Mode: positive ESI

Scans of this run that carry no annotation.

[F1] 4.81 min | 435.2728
{"moz": [215.0889, 435.2697, 397.2730, 398.2732, 127.0331, 216.0916, 107.0867], "height": [999, 318, 302, 100, 74, 72, 52]}

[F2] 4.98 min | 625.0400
{"moz": [622.0287, 623.0321, 540.0067, 477.9893, 558.0167, 475.9929, 393.9714, 455.9885, 415.9722, 413.9774, 541.0070, 331.9547], "height": [999, 181, 115, 43, 39, 27, 24, 20, 16, 16, 15, 13]}

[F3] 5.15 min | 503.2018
{"moz": [219.1749, 156.0114, 220.1793, 374.1758, 285.0191, 503.2066, 151.0395, 286.0231, 339.1185, 501.3340, 101.0686, 217.0912, 242.9611, 310.2171], "height": [999, 193, 157, 75, 71, 52, 42, 42, 39, 38, 33, 32, 32, 31]}

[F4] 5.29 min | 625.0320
{"moz": [622.0291, 623.0313, 540.0065, 477.9901, 558.0175, 393.9706, 455.9886, 475.9948, 541.0089, 413.9777, 415.9736, 331.9543, 351.9590], "height": [999, 176, 119, 43, 38, 25, 22, 21, 16, 14, 14, 11, 11]}

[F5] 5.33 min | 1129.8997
{"moz": [359.2948, 360.2979, 341.2853, 323.2759, 342.2889, 263.2005, 163.1494, 361.2995, 245.2275, 169.1219, 209.1540, 149.1323, 195.1389, 249.1849, 177.1653, 191.1788, 223.1696, 135.1178], "height": [999, 255, 130, 35, 34, 31, 31, 30, 29, 29, 29, 29, 28, 24, 23, 22, 20, 18]}

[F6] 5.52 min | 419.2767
{"moz": [419.2772, 277.0694, 417.2242, 129.0512, 278.0747, 333.1660], "height": [999, 291, 283, 84, 55, 37]}

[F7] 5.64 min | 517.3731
{"moz": [517.3713, 251.0311, 176.9927, 165.0859, 133.0961, 415.1905], "height": [999, 90, 53, 43, 42, 42]}

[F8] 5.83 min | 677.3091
{"moz": [351.1565, 677.3076, 349.1401, 159.0415, 352.1576, 350.1440, 213.0909, 166.0894, 144.0776, 177.1163, 367.1504, 160.0450, 133.0896, 203.1059, 675.2985, 353.1638, 660.7569, 651.7726], "height": [999, 771, 485, 366, 183, 180, 139, 126, 85, 83, 83, 78, 71, 62, 60, 53, 49, 49]}

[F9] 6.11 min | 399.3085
{"moz": [399.3091, 117.9600, 115.9636, 116.9719, 118.9700, 119.9551, 133.9736, 95.0851, 228.9752, 131.9768, 373.9648, 331.9538, 159.9688], "height": [999, 149, 142, 64, 58, 55, 39, 38, 34, 33, 31, 30, 29]}

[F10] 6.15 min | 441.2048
{"moz": [374.1039, 359.1494, 376.0990, 416.1884, 373.1307, 342.1150, 383.1278, 307.1082, 372.0858, 313.1461, 361.1439, 325.1219, 375.1091, 309.1286, 355.1212, 375.1404, 239.1795, 203.1792], "height": [999, 312, 298, 295, 291, 264, 230, 213, 200, 197, 194, 169, 156, 152, 145, 143, 132, 130]}

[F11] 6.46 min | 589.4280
{"moz": [589.4301, 558.0160, 89.0603, 334.2382, 133.0864, 352.2587, 586.0410, 559.0128, 348.2620, 411.3603, 124.0818, 587.5506], "height": [999, 194, 97, 97, 82, 82, 81, 72, 64, 64, 59, 51]}

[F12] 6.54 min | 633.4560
{"moz": [633.4539, 89.0596, 357.2802, 232.1328, 630.7249, 131.0701, 319.1981, 210.1145], "height": [999, 59, 54, 37, 34, 33, 33, 32]}

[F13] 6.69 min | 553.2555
{"moz": [553.2570, 550.6265, 551.6340, 419.1810, 162.9070], "height": [999, 294, 162, 43, 27]}

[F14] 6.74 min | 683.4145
{"moz": [683.4104, 341.2597, 339.2523, 669.5787, 184.8919, 80.9491, 144.0748, 115.0752, 166.0914, 177.1067], "height": [999, 109, 84, 78, 65, 64, 59, 51, 49, 49]}

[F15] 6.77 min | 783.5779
{"moz": [355.2635, 356.2671, 357.2767, 373.2712, 711.5394, 358.2819, 729.5393, 339.2688, 337.2502, 184.0728, 730.5396, 245.1535, 374.2751, 247.1676, 747.5528, 712.5598, 107.0895, 486.2704], "height": [999, 254, 248, 65, 58, 58, 40, 39, 33, 29, 28, 25, 22, 19, 19, 18, 17, 17]}

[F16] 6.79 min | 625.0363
{"moz": [622.0287, 623.0314, 540.0071, 477.9893, 558.0156, 393.9717, 475.9935, 455.9866, 415.9718, 541.0093, 331.9539, 413.9779], "height": [999, 178, 104, 41, 33, 24, 23, 21, 15, 14, 14, 14]}

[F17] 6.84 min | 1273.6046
{"moz": [637.3049, 581.2449, 638.3088, 582.2473, 639.3082, 659.2880, 525.1821, 660.2877, 1273.5870, 583.2455, 640.3185, 393.0889, 637.4137, 526.1840], "height": [999, 381, 366, 148, 69, 57, 38, 25, 21, 20, 20, 18, 11, 11]}

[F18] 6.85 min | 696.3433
{"moz": [659.2876, 660.2892, 581.2433, 637.3123, 638.3144, 582.2331, 337.0312, 393.0807, 525.1771, 522.5145, 694.3914, 177.1125, 639.3148, 678.3048, 526.1819, 694.6272, 693.4045], "height": [999, 199, 132, 102, 52, 29, 26, 25, 24, 24, 19, 17, 17, 16, 15, 15, 14]}

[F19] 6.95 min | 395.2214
{"moz": [158.9953, 170.9953, 173.0098, 174.9913, 184.9859, 313.1685, 189.0059, 199.0016, 185.0100, 116.9739, 199.0258, 176.9862, 156.9791, 331.1779, 191.0056, 167.0368, 187.0053, 203.0205], "height": [999, 879, 865, 854, 768, 733, 617, 446, 444, 442, 412, 408, 400, 382, 364, 357, 332, 329]}

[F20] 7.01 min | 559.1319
{"moz": [559.1310, 357.0674, 225.0587, 358.0676, 301.2093, 287.0124, 224.0720, 268.0020, 283.0529, 226.0410, 302.0608, 268.9981, 299.0616, 355.0710, 73.0454], "height": [999, 35, 25, 22, 22, 20, 16, 16, 15, 15, 14, 12, 12, 11, 11]}

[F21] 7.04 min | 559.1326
{"moz": [559.1298, 198.9757, 225.0363, 557.3074, 302.2114, 117.9606, 140.0306, 301.2106, 556.4099], "height": [999, 67, 59, 57, 54, 53, 46, 45, 44]}

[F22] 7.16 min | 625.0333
{"moz": [622.0291, 623.0321, 540.0067, 477.9899, 558.0168, 393.9724, 475.9940, 455.9873, 541.0108, 413.9763, 331.9544, 415.9721, 351.9608], "height": [999, 179, 119, 52, 41, 28, 26, 23, 17, 17, 14, 14, 12]}

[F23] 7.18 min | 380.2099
{"moz": [189.0055, 170.9954, 185.0098, 199.0261, 174.9905, 184.9866, 167.0352, 172.9910, 199.0011, 153.0201, 181.0518, 145.0160, 190.9989, 187.0061, 143.0001, 131.0006, 157.0158, 337.1690], "height": [999, 941, 804, 781, 623, 472, 414, 364, 358, 308, 300, 298, 284, 280, 276, 273, 264, 237]}

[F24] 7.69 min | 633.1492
{"moz": [633.1508, 357.0657, 355.0686, 224.0647, 223.0655, 630.6036, 300.0631, 287.0064, 358.0627, 225.0618, 268.9930, 282.0488, 299.0623, 356.0712, 301.0598, 373.0995, 359.0291, 209.0320], "height": [999, 63, 44, 28, 26, 26, 21, 21, 20, 16, 16, 16, 16, 16, 15, 14, 13, 11]}

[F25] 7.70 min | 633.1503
{"moz": [633.1511, 357.0722, 355.0715, 630.5952, 287.0030, 358.0735, 267.0055, 299.0631, 356.0726, 285.0140, 223.0610, 372.0987, 346.7926, 329.2419, 224.0663, 289.0065, 631.4886, 343.0149], "height": [999, 58, 44, 35, 28, 26, 25, 25, 21, 18, 18, 18, 16, 15, 14, 14, 14, 14]}

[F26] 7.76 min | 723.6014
{"moz": [685.4373, 686.4417, 723.6053, 607.3875, 331.2615, 687.4501, 495.2679, 551.3265, 284.8212, 721.6010, 184.8906, 703.4512, 721.5125, 608.3951, 664.4600, 349.2744, 688.4410, 332.2713], "height": [999, 327, 194, 47, 41, 39, 37, 29, 20, 20, 20, 18, 17, 16, 15, 12, 12, 12]}

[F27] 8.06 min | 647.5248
{"moz": [357.2785, 358.2826, 645.4923, 339.2716, 261.1884, 311.2748, 237.2229, 201.1635, 247.1725, 275.1976, 135.1149, 195.1374, 163.1474, 340.2732, 207.1387, 107.0847, 215.1824, 219.2102], "height": [999, 259, 213, 111, 95, 84, 64, 63, 61, 55, 53, 49, 49, 48, 47, 46, 43, 41]}

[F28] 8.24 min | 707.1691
{"moz": [707.1688, 357.0674, 705.6163, 569.4224, 356.0702, 355.0703, 285.0125, 301.0595, 321.2415, 299.0674, 359.0273, 341.0187, 591.3984, 223.0658, 300.0604, 343.0164, 361.0237, 287.0081], "height": [999, 46, 43, 40, 37, 35, 25, 22, 19, 19, 18, 18, 17, 17, 16, 16, 16, 16]}

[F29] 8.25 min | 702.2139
{"moz": [355.0699, 223.0640, 299.0628, 356.0713, 359.0294, 371.1005, 357.0676, 341.0169, 281.0513, 285.0118, 429.0931, 225.0424, 300.0632, 372.1034, 266.9988, 224.0653, 430.0898, 297.0814], "height": [999, 337, 328, 290, 290, 250, 211, 196, 192, 170, 158, 137, 122, 112, 112, 94, 93, 89]}

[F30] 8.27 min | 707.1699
{"moz": [707.1675, 705.6140, 321.2395, 357.0675, 356.0745, 428.2798, 705.5125, 355.0729, 299.0646, 341.0200, 343.0148, 569.4276, 431.0856, 281.0499, 361.0325, 371.1037, 429.2802, 301.0630], "height": [999, 163, 76, 72, 59, 46, 42, 40, 39, 39, 36, 31, 30, 29, 29, 23, 20, 19]}

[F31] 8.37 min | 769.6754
{"moz": [769.6736, 179.0020, 413.1984, 194.9959, 727.4415, 197.0110, 229.0018, 210.9923, 180.0014, 213.0075, 435.2754, 729.4566, 214.9908, 406.1961, 180.9813, 488.2825, 730.4569, 196.9749], "height": [999, 337, 259, 248, 219, 153, 153, 136, 130, 111, 86, 85, 83, 81, 75, 69, 67, 65]}

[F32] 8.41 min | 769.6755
{"moz": [769.6754, 179.0016, 194.9970, 197.0112, 229.0020, 164.9852, 488.2762, 180.9810, 213.0060, 281.1057, 148.0038, 210.9917, 214.9871, 598.4543, 449.2982, 165.9883, 435.2802, 413.1978], "height": [999, 441, 299, 200, 155, 147, 146, 138, 98, 87, 83, 72, 71, 64, 61, 61, 61, 52]}

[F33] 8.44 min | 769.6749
{"moz": [769.6745, 179.0020, 194.9964, 180.9799, 413.1976, 197.0125, 214.9887, 213.0084, 229.0011, 164.9867, 198.9930, 727.4498, 210.9889, 196.9774, 148.0046, 435.2815, 247.0133, 488.2801], "height": [999, 293, 180, 162, 160, 135, 135, 132, 112, 105, 93, 90, 87, 86, 84, 82, 59, 56]}

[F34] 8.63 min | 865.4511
{"moz": [695.5227, 697.5349, 698.5409, 696.5258, 699.5403, 321.2421, 719.5188, 323.2540, 863.5096, 197.0847, 322.2404], "height": [999, 998, 436, 415, 147, 91, 33, 31, 30, 28, 26]}

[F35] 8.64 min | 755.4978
{"moz": [717.5030, 718.5077, 719.5218, 720.5198, 695.5225, 697.5306, 696.5263, 343.2213, 721.5219, 95.0861, 698.5501, 321.2398, 753.4711, 419.2551, 753.5518, 486.2735, 752.1817, 345.2365], "height": [999, 548, 525, 292, 231, 96, 89, 49, 39, 35, 35, 35, 33, 33, 32, 30, 29, 28]}

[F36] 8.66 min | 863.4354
{"moz": [695.5228, 696.5261, 697.5323, 321.2416, 698.5348, 717.4974, 194.1252, 197.0797, 195.0901, 323.2487, 322.2386, 357.2905], "height": [999, 431, 188, 59, 48, 13, 12, 11, 11, 11, 10, 10]}

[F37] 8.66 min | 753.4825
{"moz": [717.5055, 718.5099, 719.5175, 695.5213, 720.5237, 321.2368, 696.5223, 697.5411, 343.2209, 751.8354, 123.1161, 470.2892, 751.4959], "height": [999, 532, 293, 132, 67, 58, 47, 42, 40, 23, 22, 18, 18]}

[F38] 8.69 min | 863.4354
{"moz": [695.5227, 696.5261, 697.5356, 698.5411, 197.0789, 321.2412, 190.9022, 861.6650, 861.6066, 117.0899, 463.3343, 699.5604], "height": [999, 536, 433, 148, 59, 56, 55, 43, 41, 39, 38, 38]}

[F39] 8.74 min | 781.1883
{"moz": [781.1893, 356.0713, 355.0706, 357.0684, 371.1013, 223.0654, 281.0520, 359.0280, 299.0605, 373.0977, 358.0658, 372.0994, 430.0914, 282.0522, 431.0861, 361.0220, 285.0059, 300.0599], "height": [999, 97, 90, 85, 51, 50, 46, 44, 43, 41, 35, 31, 30, 30, 26, 25, 22, 22]}

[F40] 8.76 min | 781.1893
{"moz": [781.1895, 357.0695, 355.0716, 356.0702, 299.0642, 223.0653, 431.0872, 285.0104, 301.0591, 359.0301, 373.1012, 281.0501, 360.0316, 225.0582, 341.0173, 371.1037, 149.0456, 361.0289], "height": [999, 138, 112, 77, 53, 48, 38, 36, 35, 35, 32, 31, 29, 29, 28, 27, 27, 25]}

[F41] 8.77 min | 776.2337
{"moz": [355.0716, 371.1015, 223.0641, 356.0714, 281.0526, 299.0611, 357.0675, 285.0105, 359.0286, 429.0897, 341.0180, 225.0434, 372.1033, 360.0299, 300.0642, 297.0838, 267.0010, 149.0445], "height": [999, 389, 325, 305, 288, 275, 263, 220, 212, 207, 165, 116, 109, 105, 99, 89, 82, 81]}

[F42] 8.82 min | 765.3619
{"moz": [597.4518, 598.4542, 599.4580, 194.9967, 179.0016, 229.0026, 464.2858, 164.9855, 213.0071, 197.0097, 148.0038, 249.0799, 488.2817, 435.2754, 180.9794, 762.6104, 210.9926, 214.9819], "height": [999, 439, 80, 70, 51, 50, 40, 40, 35, 33, 27, 24, 24, 22, 20, 19, 19, 18]}

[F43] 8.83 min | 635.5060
{"moz": [357.2806, 358.2819, 283.2632, 633.4433, 339.2691, 135.1181, 195.1398, 215.1803, 261.1847, 633.1494, 355.2628, 147.1179, 123.0421, 279.2370, 95.0856, 179.1071, 311.2881, 439.1986], "height": [999, 203, 134, 108, 96, 92, 86, 84, 84, 76, 72, 68, 58, 57, 55, 55, 53, 53]}

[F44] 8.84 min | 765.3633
{"moz": [597.4496, 598.4525, 179.0020, 599.4557, 194.9978, 197.0125, 213.0071, 198.9935, 464.2838, 229.0024, 164.9848, 435.2774, 180.9837, 210.9901, 214.9841, 267.0870, 397.2772, 339.2753], "height": [999, 471, 89, 81, 47, 46, 42, 35, 35, 34, 26, 24, 21, 21, 20, 20, 20, 19]}

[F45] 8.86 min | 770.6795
{"moz": [770.6790, 179.0015, 197.0109, 194.9960, 229.0019, 213.0087, 210.9919, 164.9854, 214.9873, 198.9931, 435.2771, 267.0909, 196.9776, 599.4531, 488.2834, 180.9826, 180.0037, 148.0056], "height": [999, 481, 346, 342, 293, 241, 208, 195, 170, 128, 127, 121, 120, 112, 95, 94, 89, 70]}

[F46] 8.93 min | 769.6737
{"moz": [769.6750, 179.0018, 194.9964, 197.0128, 213.0075, 229.0020, 210.9914, 435.2779, 180.9809, 164.9849, 198.9893, 281.1060, 488.2844, 267.0899, 214.9854, 180.0024, 449.2933, 195.9972], "height": [999, 268, 190, 174, 132, 120, 112, 104, 100, 78, 75, 71, 70, 67, 58, 57, 55, 55]}

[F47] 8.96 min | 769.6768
{"moz": [769.6760, 179.0016, 197.0132, 194.9972, 229.0020, 213.0072, 210.9915, 281.1091, 435.2815, 267.0882, 196.9760, 180.9850, 214.9857, 180.0036, 164.9882, 195.9967, 449.2978, 198.9932], "height": [999, 330, 217, 170, 153, 128, 95, 67, 67, 66, 64, 62, 62, 56, 51, 49, 47, 37]}

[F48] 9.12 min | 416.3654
{"moz": [151.0764, 416.3674, 150.0680, 191.1074, 152.0801, 177.0920, 123.0803, 192.1096, 122.0746, 163.0750, 124.0879, 165.0903, 137.0595, 147.1184, 95.0862, 164.0838, 176.0831, 119.0866], "height": [999, 295, 209, 193, 152, 95, 56, 38, 37, 27, 26, 26, 26, 25, 23, 21, 17, 16]}

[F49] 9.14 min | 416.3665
{"moz": [151.0757, 191.1062, 416.3656, 150.0687, 152.0811, 177.0919, 164.0821, 123.0792, 192.1098, 122.0725, 205.1220, 137.0600, 138.0685, 107.0888, 163.0751, 135.0808, 153.0838, 165.0910], "height": [999, 208, 177, 175, 119, 75, 41, 26, 24, 23, 21, 20, 18, 14, 13, 11, 11, 11]}

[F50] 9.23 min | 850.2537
{"moz": [355.0706, 356.0717, 371.1013, 299.0629, 359.0296, 223.0643, 429.0883, 357.0704, 285.0114, 281.0522, 445.1197, 341.0192, 297.0841, 372.1045, 430.0942, 266.9989, 360.0314, 373.0958], "height": [999, 405, 359, 348, 276, 242, 239, 194, 170, 159, 146, 145, 132, 127, 121, 114, 101, 87]}

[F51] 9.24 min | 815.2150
{"moz": [355.0714, 299.0631, 356.0710, 281.0526, 239.0951, 221.0862, 149.0451, 357.0708, 225.0434, 359.0282, 285.0102, 415.0365, 147.0653, 300.0641, 400.9898, 341.0187, 344.9773, 416.0329], "height": [999, 562, 368, 350, 264, 239, 217, 166, 165, 162, 152, 145, 136, 124, 105, 101, 96, 96]}

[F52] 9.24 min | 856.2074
{"moz": [856.2076, 357.0672, 355.0706, 356.0732, 359.0344, 281.0494, 299.0622, 285.0129, 373.0958, 359.0616, 358.0670, 361.0197, 223.0652, 225.0597, 431.0815, 374.1018, 372.1040, 432.0913], "height": [999, 404, 246, 214, 144, 142, 139, 134, 129, 127, 114, 107, 106, 100, 92, 85, 83, 81]}

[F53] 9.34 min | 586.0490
{"moz": [558.0197, 586.0515, 265.2530, 559.0122, 475.9911, 247.2424, 393.9747, 413.9825, 455.9889, 135.1185, 351.9621, 583.3166, 177.1645, 217.1111], "height": [999, 330, 183, 128, 120, 71, 70, 53, 53, 48, 47, 42, 38, 37]}

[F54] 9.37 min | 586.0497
{"moz": [558.0178, 586.0526, 559.0229, 475.9935, 455.9905, 494.0080, 357.2818, 393.9778, 413.9777, 477.0040, 123.0823, 95.0909, 371.9702, 109.0665], "height": [999, 307, 202, 134, 93, 90, 83, 75, 58, 48, 45, 44, 42, 40]}

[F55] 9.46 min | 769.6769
{"moz": [769.6763, 179.0025, 194.9978, 229.0034, 213.0041, 435.2770, 210.9933, 180.9789, 164.9871, 197.0116, 199.0026, 214.9905, 267.0916, 249.0802, 733.4219, 179.9966, 766.6187, 488.2760], "height": [999, 331, 235, 132, 129, 122, 116, 113, 107, 100, 68, 64, 60, 55, 55, 49, 48, 47]}

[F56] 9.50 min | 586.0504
{"moz": [558.0207, 586.0505, 559.0226, 475.9933, 474.3159, 530.3809, 427.2516, 418.2518, 455.9884, 331.9558, 411.9847, 362.1890, 310.3116, 393.9733, 475.3109, 493.9998, 428.2501, 137.0568], "height": [999, 573, 186, 173, 140, 124, 104, 99, 92, 55, 48, 47, 44, 44, 42, 39, 37, 36]}

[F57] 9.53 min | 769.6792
{"moz": [769.6775, 194.9993, 179.0010, 213.0089, 197.0095, 229.0024, 180.9841, 210.9925, 435.2774, 283.0826, 464.2963, 436.2759, 767.5713, 590.0790, 198.0163], "height": [999, 267, 228, 162, 148, 140, 81, 73, 71, 56, 48, 46, 46, 44, 43]}

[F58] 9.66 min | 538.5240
{"moz": [264.2704, 282.2818, 265.2719, 252.2703, 283.2850, 299.3087, 281.2957, 236.2378, 520.5029, 318.7939, 266.2783, 256.2656, 253.2750, 285.0097, 284.2862, 336.8087, 300.3112, 381.8053], "height": [999, 785, 166, 134, 127, 114, 101, 37, 31, 31, 30, 30, 27, 27, 27, 23, 23, 23]}

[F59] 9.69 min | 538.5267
{"moz": [282.2815, 264.2709, 299.3079, 283.2843, 265.2731, 252.2704, 281.2954, 408.7855, 426.8013, 536.6115, 266.2807, 318.7930, 285.0098, 223.0644, 256.2667, 363.7959, 381.8054, 336.7986], "height": [999, 443, 166, 136, 101, 82, 78, 50, 46, 39, 33, 33, 31, 26, 25, 24, 24, 23]}

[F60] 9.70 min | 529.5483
{"moz": [529.5486, 319.3141, 304.2923], "height": [999, 100, 46]}

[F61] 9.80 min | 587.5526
{"moz": [587.5537, 558.0200, 586.0510, 475.9971, 455.9857, 393.9676, 585.4429, 559.0219, 413.9748, 585.0687, 334.2435, 371.9706, 331.9544, 289.9452, 209.0834, 495.9965], "height": [999, 277, 139, 36, 35, 26, 24, 20, 18, 14, 14, 11, 11, 10, 10, 10]}

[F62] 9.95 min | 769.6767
{"moz": [769.6787, 194.9986, 179.0029, 180.9819, 197.0134, 213.0076, 488.2887, 180.0007, 195.9985, 229.0021, 198.9915, 489.2865, 449.3000, 164.9878, 435.2796, 736.6987, 436.2897, 196.9749], "height": [999, 192, 175, 169, 127, 115, 95, 92, 75, 69, 67, 65, 56, 54, 54, 52, 49, 46]}

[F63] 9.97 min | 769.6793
{"moz": [769.6801, 179.0025, 197.0134, 194.9984, 213.0078, 229.0041, 196.9773, 488.2809, 164.9855, 210.9927, 198.9972, 195.9967, 249.0812, 214.9994, 180.0011, 148.0075, 281.1061, 267.0926], "height": [999, 310, 231, 184, 132, 105, 87, 86, 82, 81, 72, 69, 68, 61, 60, 57, 54, 49]}
